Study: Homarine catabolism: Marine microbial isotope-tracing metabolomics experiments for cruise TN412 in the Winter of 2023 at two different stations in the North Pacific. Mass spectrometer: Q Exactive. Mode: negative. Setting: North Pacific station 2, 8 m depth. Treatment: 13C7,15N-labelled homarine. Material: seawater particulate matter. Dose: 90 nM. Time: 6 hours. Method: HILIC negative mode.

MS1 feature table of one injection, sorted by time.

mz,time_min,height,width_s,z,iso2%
121.059,19.59,4.1e4,36,-,-
137.054,19.62,4.1e4,34,-,-
61.036,19.67,6.5e4,30,-,-
115.050,19.67,4.6e4,30,-,-
203.057,19.67,4.0e4,31,-,-
117.020,19.68,8.7e4,7,-,-
250.922,19.68,4.7e4,8,-,-
168.041,19.68,4.4e4,7,-,-
210.059,19.73,7.9e4,26,-,-
220.944,19.76,4.2e4,13,-,-
61.009,19.76,4.1e4,6,-,-
135.982,19.79,4.0e4,25,-,-
318.858,19.81,5.2e4,10,-,-
158.925,19.81,4.1e4,17,-,-
156.942,19.82,5.9e4,94,-,-
193.973,19.82,4.7e4,53,-,-
261.913,19.82,3.9e4,17,-,-
178.915,19.84,4.4e4,19,-,-
215.009,19.85,5.2e4,18,-,-
253.924,19.85,4.3e4,12,-,-
264.911,19.87,4.6e4,21,-,-
172.051,19.87,4.4e4,17,-,-
102.055,19.89,4.5e4,15,-,-
264.943,19.89,4.1e4,17,-,-
250.922,19.89,4.0e4,17,-,-
311.898,19.92,4.8e4,10,-,-
61.017,19.93,3.4e5,5,-,-
108.044,19.93,4.6e4,57,-,-
112.998,19.93,3.9e4,23,-,-
115.075,19.96,2.0e5,80,-,-
116.034,19.96,4.0e4,7,-,-
149.054,19.98,4.9e4,29,-,-
192.972,19.99,1.5e5,190,-,-
71.013,19.99,5.0e4,16,-,-
217.073,19.99,4.2e4,7,-,-
177.041,19.99,4.0e4,16,-,-
119.035,19.99,4.0e4,14,-,-
264.412,20.02,3.9e4,17,-,-
261.913,20.04,4.7e4,8,-,-
179.941,20.06,5.1e4,14,-,-
157.011,20.06,3.9e4,8,-,-
61.001,20.07,3.7e5,53,-,-
61.027,20.07,6.5e4,61,-,-
61.017,20.09,2.2e5,17,-,-
211.912,20.09,4.7e4,31,-,-
80.916,20.10,5.2e4,53,-,-
220.944,20.10,4.2e4,10,-,-
211.073,20.10,4.1e4,31,-,-
124.014,20.12,3.9e4,4,-,-
117.020,20.13,7.5e4,8,-,-
61.004,20.13,7.3e4,21,-,-
170.047,20.13,4.0e4,26,-,-
198.956,20.15,5.9e4,157,-,-
203.057,20.15,5.0e4,32,-,-
96.019,20.15,4.7e4,21,-,-
137.071,20.15,4.7e4,21,-,-
172.051,20.15,4.3e4,8,-,-
188.094,20.15,3.9e4,31,-,-
116.927,20.16,3.7e5,48,-,-
215.010,20.18,4.1e4,18,-,-
208.950,20.20,8.2e4,36,-,-
121.059,20.20,4.4e4,24,-,-
107.037,20.21,6.0e4,14,-,-
207.953,20.23,6.4e4,50,-,-
261.913,20.24,3.8e4,11,-,-
122.071,20.27,5.4e4,70,-,-
207.088,20.27,4.0e4,19,-,-
90.009,20.29,4.3e5,26,-,-
241.084,20.29,4.8e4,12,-,-
189.041,20.29,4.1e4,7,-,-
107.024,20.34,3.3e5,71,-,-
184.062,20.34,9.6e4,8,-,-
153.030,20.34,4.5e4,26,-,-
177.041,20.35,5.5e4,14,-,-
85.003,20.35,4.9e4,21,-,-
168.041,20.35,4.8e4,12,-,-
190.062,20.35,4.1e4,16,-,-
146.046,20.37,4.0e4,14,-,-
71.013,20.40,4.3e4,21,-,-
119.048,20.41,3.8e4,30,-,-
250.922,20.49,4.3e4,9,-,-
190.062,20.54,6.0e4,34,-,-
141.066,20.54,4.9e4,34,-,-
164.057,20.54,4.5e4,17,-,-
230.105,20.55,4.6e4,35,-,-
218.104,20.55,4.3e4,4,-,-
147.056,20.58,6.1e4,17,-,-
146.046,20.58,4.2e4,5,-,-
241.084,20.58,4.2e4,33,-,-
108.019,20.60,3.6e5,34,-,-
125.035,20.60,2.4e5,43,-,-
138.066,20.60,2.1e5,15,-,-
113.035,20.60,1.8e5,30,-,-
140.046,20.60,1.7e5,20,-,-
146.035,20.60,1.3e5,41,-,-
127.050,20.60,1.2e5,19,-,-
198.078,20.60,1.2e5,13,-,-
138.030,20.60,1.2e5,36,-,-
104.024,20.60,1.1e5,20,-,-
137.046,20.60,1.1e5,8,-,-
176.082,20.60,7.5e4,11,-,-
176.057,20.60,5.9e4,14,-,-
192.077,20.60,5.7e4,23,-,-
218.068,20.60,5.3e4,8,-,-
109.003,20.60,4.7e4,7,-,-
125.071,20.60,4.6e4,39,-,-
108.032,20.60,4.6e4,28,-,-
185.046,20.60,4.4e4,24,-,-
119.048,20.60,4.4e4,33,-,-
93.019,20.60,3.9e4,24,-,-
200.094,20.62,5.7e4,34,-,-
156.041,20.62,3.9e4,27,-,-
136.014,20.63,4.5e4,9,-,-
118.004,20.65,4.8e4,44,-,-
211.912,20.65,3.9e4,7,-,-
61.017,20.66,3.1e5,5,-,-
158.072,20.66,8.0e4,9,-,-
61.027,20.66,6.7e4,50,-,-
272.925,20.66,5.7e4,24,-,-
92.026,20.66,3.9e4,7,-,-
182.056,20.68,4.0e4,12,-,-
263.912,20.69,6.4e4,12,-,-
93.028,20.72,5.2e4,37,-,-
107.037,20.74,7.3e4,32,-,-
185.046,20.74,4.3e4,11,-,-
243.100,20.75,5.3e4,58,-,-
168.077,20.75,4.9e4,6,-,-
61.037,20.75,4.5e4,14,-,-
229.084,20.75,4.0e4,9,-,-
113.035,20.77,1.3e5,7,-,-
203.057,20.77,5.3e4,20,-,-
188.094,20.77,4.8e4,13,-,-
78.918,20.77,4.3e4,24,-,-
199.073,20.77,4.3e4,29,-,-
240.089,20.77,4.3e4,17,-,-
138.066,20.80,2.4e5,12,-,-
162.030,20.80,7.5e4,26,-,-
66.017,20.80,6.8e4,19,-,-
83.993,20.80,5.0e4,8,-,-
96.044,20.80,4.9e4,30,-,-
215.094,20.80,4.4e4,8,-,-
123.038,20.82,4.4e4,14,-,-
167.057,20.83,4.5e4,61,-,-
71.013,20.83,4.4e4,20,-,-
118.004,20.83,4.2e4,23,-,-
179.941,20.83,3.8e4,27,-,-
137.071,20.86,4.0e4,17,-,-
92.013,20.86,3.9e4,41,-,-
61.036,20.88,6.9e4,27,-,-
251.921,20.89,4.8e4,13,-,-
61.001,20.91,1.7e5,7,-,-
146.046,20.91,4.2e4,14,-,-
170.047,20.93,5.6e4,22,-,-
61.004,20.97,4.5e4,7,-,-
166.952,20.97,4.3e4,7,-,-
61.017,21.05,4.1e5,7,-,-
135.982,21.05,4.2e4,34,-,-
61.017,21.07,2.5e5,5,-,-
261.913,21.07,4.8e4,14,-,-
61.027,21.10,7.1e4,14,-,-
193.973,21.10,5.2e4,80,-,-
61.002,21.11,1.5e5,5,-,-
156.041,21.11,4.2e4,10,-,-
218.068,21.11,3.8e4,6,-,-
93.033,21.13,1.8e5,27,-,-
138.030,21.13,1.1e5,9,-,-
184.007,21.16,6.3e4,165,-,-
153.066,21.19,4.0e4,14,-,-
80.964,21.22,3.4e5,162,-,-
214.082,21.24,1.1e5,11,-,-
127.014,21.27,5.0e4,39,-,-
263.912,21.27,5.0e4,20,-,-
92.013,21.28,4.9e4,22,-,-
93.008,21.31,3.7e5,80,-,-
115.014,21.31,7.8e4,11,-,-
61.027,21.31,7.0e4,16,-,-
155.045,21.31,6.9e4,6,-,-
190.062,21.31,6.8e4,27,-,-
146.046,21.31,5.6e4,9,-,-
229.084,21.31,5.0e4,15,-,-
185.046,21.31,4.4e4,11,-,-
119.048,21.31,4.4e4,12,-,-
125.071,21.31,4.3e4,33,-,-
83.032,21.34,3.9e4,20,-,-
173.977,21.36,3.9e4,7,-,-
220.944,21.36,3.9e4,14,-,-
89.023,21.38,4.9e4,32,-,-
241.084,21.38,4.3e4,12,-,-
61.017,21.39,3.7e5,7,-,-
121.028,21.41,8.5e4,11,-,-
242.105,21.41,5.6e4,16,-,-
255.100,21.41,4.2e4,28,-,-
107.037,21.42,7.5e4,7,-,-
66.017,21.42,5.9e4,15,-,-
194.057,21.42,4.7e4,12,-,-
178.073,21.42,4.2e4,22,-,-
144.019,21.45,4.6e4,31,-,-
186.067,21.45,4.2e4,22,-,-
121.040,21.50,3.8e5,23,-,-
96.008,21.50,1.9e5,21,-,-
95.060,21.50,8.8e4,38,-,-
191.093,21.50,7.9e4,22,-,-
213.089,21.50,5.0e4,11,-,-
153.030,21.50,4.7e4,17,-,-
64.018,21.50,4.3e4,7,-,-
215.068,21.50,4.2e4,11,-,-
93.019,21.50,3.9e4,8,-,-
192.077,21.52,5.6e4,24,-,-
146.046,21.52,4.1e4,12,-,-
122.054,21.52,3.8e4,9,-,-
151.070,21.52,3.8e4,15,-,-
182.056,21.55,5.5e4,26,-,-
229.084,21.56,5.2e4,20,-,-
71.013,21.56,4.7e4,37,-,-
137.071,21.56,4.0e4,15,-,-
167.046,21.56,4.0e4,13,-,-
61.027,21.58,6.9e4,45,-,-
243.100,21.58,5.1e4,26,-,-
156.942,21.59,5.4e4,129,-,-
188.094,21.59,5.1e4,26,-,-
124.014,21.59,4.7e4,22,-,-
136.014,21.59,4.4e4,29,-,-
108.027,21.59,4.2e4,7,-,-
145.040,21.59,3.8e4,18,-,-
166.952,21.62,5.9e4,24,-,-
139.062,21.62,4.5e4,34,-,-
187.930,21.66,4.2e4,11,-,-
193.973,21.66,4.0e4,21,-,-
220.084,21.67,4.9e4,20,-,-
121.059,21.67,4.6e4,32,-,-
61.010,21.67,4.0e4,22,-,-
158.035,21.69,7.1e4,36,-,-
108.044,21.69,5.7e4,39,-,-
262.912,21.69,4.5e4,15,-,-
61.002,21.70,1.7e5,5,-,-
79.029,21.70,1.4e5,21,-,-
96.019,21.70,5.2e4,22,-,-
189.041,21.70,4.9e4,25,-,-
64.005,21.70,4.1e4,15,-,-
83.032,21.70,3.9e4,16,-,-
138.066,21.72,2.4e5,40,-,-
119.024,21.72,2.3e5,61,-,-
174.067,21.72,1.2e5,14,-,-
117.020,21.72,1.2e5,36,-,-
147.030,21.72,1.1e5,23,-,-
151.062,21.72,1.0e5,13,-,-
179.057,21.72,9.9e4,10,-,-
161.083,21.72,9.8e4,18,-,-
203.093,21.72,9.1e4,10,-,-
172.051,21.72,9.0e4,8,-,-
205.073,21.72,8.9e4,6,-,-
174.078,21.72,8.1e4,20,-,-
230.105,21.72,5.9e4,20,-,-
182.047,21.72,4.7e4,16,-,-
217.073,21.72,4.7e4,37,-,-
237.089,21.72,4.6e4,8,-,-
132.039,21.72,4.6e4,10,-,-
122.054,21.72,4.4e4,9,-,-
187.073,21.72,4.3e4,17,-,-
119.043,21.72,4.1e4,15,-,-
206.068,21.72,4.0e4,20,-,-
215.094,21.72,3.9e4,8,-,-
114.019,21.73,1.4e5,62,-,-
108.039,21.73,9.6e4,27,-,-
107.037,21.73,9.4e4,5,-,-
143.035,21.73,8.7e4,30,-,-
156.056,21.73,8.1e4,21,-,-
155.036,21.73,6.3e4,34,-,-
207.088,21.73,6.0e4,42,-,-
137.071,21.73,5.9e4,7,-,-
119.035,21.73,5.9e4,62,-,-
111.936,21.73,5.9e4,94,-,-
219.088,21.73,5.5e4,7,-,-
148.062,21.73,5.4e4,40,-,-
156.041,21.73,5.3e4,24,-,-
66.017,21.73,5.2e4,19,-,-
199.073,21.73,4.9e4,11,-,-
96.044,21.73,4.7e4,28,-,-
141.066,21.73,4.5e4,61,-,-
109.003,21.73,4.3e4,12,-,-
180.041,21.73,4.0e4,8,-,-
121.003,21.73,4.0e4,13,-,-
141.020,21.73,4.0e4,9,-,-
157.011,21.73,3.8e4,12,-,-
226.073,21.75,5.0e4,34,-,-
153.066,21.75,4.0e4,17,-,-
119.048,21.76,3.9e4,18,-,-
232.084,21.78,4.9e4,30,-,-
89.023,21.81,5.5e4,30,-,-
61.036,21.84,7.6e4,16,-,-
121.028,21.86,9.5e4,31,-,-
94.963,21.86,5.2e4,53,-,-
180.958,21.86,3.8e4,17,-,-
215.009,21.86,3.8e4,63,-,-
61.017,21.89,3.5e5,5,-,-
117.020,21.89,6.2e4,6,-,-
214.081,21.95,1.2e5,23,-,-
242.105,21.97,4.1e4,6,-,-
173.083,21.98,1.5e5,45,-,-
132.019,22.00,9.5e4,62,-,-
119.048,22.00,5.4e4,4,-,-
226.073,22.00,4.6e4,9,-,-
215.094,22.00,4.1e4,6,-,-
96.056,22.01,1.6e5,19,-,-
69.016,22.01,5.7e4,15,-,-
109.003,22.01,5.1e4,21,-,-
124.014,22.01,4.6e4,61,-,-
82.048,22.01,4.1e4,7,-,-
164.057,22.03,4.7e4,59,-,-
229.084,22.03,4.4e4,5,-,-
189.041,22.03,4.1e4,23,-,-
117.020,22.04,1.2e5,51,-,-
121.029,22.04,9.8e4,7,-,-
199.073,22.04,5.2e4,19,-,-
122.054,22.04,4.3e4,36,-,-
157.011,22.04,4.2e4,6,-,-
61.017,22.06,3.8e5,13,-,-
61.017,22.08,2.3e5,6,-,-
158.072,22.12,7.5e4,27,-,-
92.026,22.12,5.1e4,7,-,-
131.043,22.12,5.1e4,14,-,-
146.046,22.12,5.0e4,11,-,-
220.945,22.12,4.5e4,10,-,-
148.062,22.14,6.1e4,22,-,-
132.039,22.14,4.3e4,18,-,-
124.059,22.14,3.9e4,6,-,-
326.876,22.15,3.8e4,9,-,-
155.036,22.17,8.9e4,7,-,-
200.094,22.17,7.5e4,46,-,-
226.073,22.17,5.2e4,39,-,-
211.074,22.17,4.9e4,47,-,-
240.089,22.17,4.6e4,27,-,-
206.068,22.17,4.5e4,24,-,-
121.028,22.18,9.4e4,20,-,-
174.042,22.18,4.4e4,47,-,-
61.036,22.20,7.7e4,42,-,-
122.024,22.20,5.2e4,37,-,-
193.973,22.20,4.6e4,34,-,-
160.062,22.21,1.1e5,44,-,-
242.105,22.21,4.9e4,10,-,-
188.094,22.21,4.0e4,28,-,-
119.048,22.23,5.1e4,40,-,-
167.057,22.23,4.7e4,25,-,-
93.020,22.23,4.6e4,18,-,-
136.014,22.23,4.5e4,21,-,-
228.089,22.26,9.6e4,51,-,-
250.922,22.26,4.2e4,7,-,-
213.089,22.28,5.6e4,12,-,-
264.911,22.28,4.3e4,8,-,-
218.105,22.29,4.8e4,16,-,-
244.084,22.29,4.8e4,19,-,-
176.065,22.29,4.5e4,19,-,-
110.037,22.31,4.9e4,15,-,-
198.956,22.32,4.2e4,56,-,-
143.035,22.34,9.3e4,14,-,-
196.062,22.34,7.2e4,29,-,-
144.019,22.34,5.0e4,27,-,-
259.095,22.34,4.8e4,15,-,-
172.070,22.34,3.8e4,34,-,-
169.051,22.35,8.0e4,24,-,-
156.041,22.35,6.2e4,26,-,-
246.100,22.35,4.7e4,21,-,-
159.067,22.37,3.6e5,86,-,-
147.067,22.37,3.6e5,48,-,-
186.078,22.37,2.2e5,48,-,-
120.019,22.37,1.9e5,39,-,-
139.050,22.37,1.8e5,38,-,-
172.062,22.37,1.6e5,53,-,-
174.067,22.37,1.4e5,32,-,-
201.078,22.37,1.3e5,39,-,-
158.046,22.37,1.2e5,15,-,-
165.077,22.37,1.1e5,43,-,-
142.040,22.37,9.8e4,36,-,-
204.089,22.37,9.6e4,22,-,-
183.067,22.37,9.0e4,28,-,-
225.089,22.37,7.7e4,42,-,-
217.073,22.37,6.6e4,13,-,-
192.077,22.37,6.5e4,44,-,-
230.105,22.37,5.9e4,29,-,-
220.084,22.37,5.4e4,17,-,-
229.084,22.37,5.3e4,24,-,-
163.070,22.37,4.9e4,4,-,-
102.055,22.37,4.9e4,43,-,-
215.069,22.37,4.8e4,31,-,-
164.065,22.37,4.6e4,60,-,-
163.051,22.37,4.4e4,29,-,-
184.007,22.37,4.3e4,30,-,-
131.061,22.37,4.0e4,16,-,-
61.011,22.37,4.0e4,8,-,-
121.040,22.39,4.3e5,44,-,-
111.055,22.39,3.5e5,44,-,-
73.016,22.39,2.4e5,15,-,-
144.056,22.39,2.2e5,48,-,-
216.089,22.39,1.2e5,37,-,-
119.060,22.39,1.0e5,34,-,-
184.062,22.39,1.0e5,16,-,-
185.083,22.39,9.0e4,39,-,-
156.056,22.39,8.9e4,41,-,-
174.078,22.39,8.2e4,35,-,-
123.030,22.39,7.8e4,37,-,-
